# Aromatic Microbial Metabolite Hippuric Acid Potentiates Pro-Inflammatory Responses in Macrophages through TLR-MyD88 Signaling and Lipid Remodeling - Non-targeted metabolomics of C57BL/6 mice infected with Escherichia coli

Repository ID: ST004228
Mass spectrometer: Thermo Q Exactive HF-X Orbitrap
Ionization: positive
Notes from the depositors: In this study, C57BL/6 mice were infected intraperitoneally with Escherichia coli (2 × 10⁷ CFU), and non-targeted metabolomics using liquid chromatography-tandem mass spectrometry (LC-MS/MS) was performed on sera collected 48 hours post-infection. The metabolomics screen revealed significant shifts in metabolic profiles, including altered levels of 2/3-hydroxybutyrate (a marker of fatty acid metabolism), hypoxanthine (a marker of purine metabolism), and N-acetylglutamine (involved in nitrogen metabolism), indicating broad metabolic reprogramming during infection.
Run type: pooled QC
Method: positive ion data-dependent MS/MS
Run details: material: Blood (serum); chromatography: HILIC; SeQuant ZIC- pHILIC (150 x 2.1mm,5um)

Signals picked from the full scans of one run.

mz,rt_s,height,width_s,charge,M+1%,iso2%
194.0852,6,6.9e6,4,-,-,-
118.0866,6,2.9e6,4,-,-,-
141.1139,7,4.2e6,4,-,-,-
168.1235,13,3.8e6,9,-,-,-
96.0811,14,9.3e5,67,-,-,-
118.0866,17,3.1e6,9,-,-,-
83.0606,17,1.1e6,5,-,-,-
194.0851,17,7.3e6,10,-,-,-
141.1139,17,4.6e6,9,-,-,-
171.1133,19,6.0e6,50,-,-,-
88.0760,25,4.2e6,12,-,-,-
139.1234,27,6.9e6,63,-,-,-
118.0866,30,3.1e6,5,-,-,-
168.1235,32,3.7e6,5,-,-,-
194.0851,36,7.2e6,10,-,-,-
168.1235,36,3.7e6,4,-,-,-
149.0238,37,6.4e6,32,-,-,-
141.1390,37,1.8e6,47,-,-,-
157.1340,37,1.3e6,78,-,-,-
88.0760,42,4.2e6,10,-,-,-
104.0709,43,5.5e6,12,-,-,-
118.0866,43,3.1e6,18,-,-,-
83.0606,43,1.1e6,19,-,-,-
168.1235,44,3.8e6,10,-,-,-
113.1077,45,7.3e6,5,-,-,-
194.0851,45,7.1e6,10,-,-,-
141.1139,45,4.5e6,38,-,-,-
217.1076,45,2.9e6,50,-,-,-
194.0851,49,7.1e6,13,-,-,-
113.1076,54,6.9e6,14,-,-,-
118.0866,58,3.2e6,29,-,-,-
149.0237,59,6.4e6,13,-,-,-
116.1073,59,3.4e6,6,-,-,-
102.1280,59,1.4e6,20,-,-,-
135.1019,60,6.2e6,13,-,-,-
104.0709,61,5.8e6,29,-,-,-
128.9538,65,4.6e5,50,-,-,-
194.0851,66,7.1e6,8,-,-,-
171.1132,66,5.8e6,13,-,-,-
141.1139,66,4.2e6,17,-,-,-
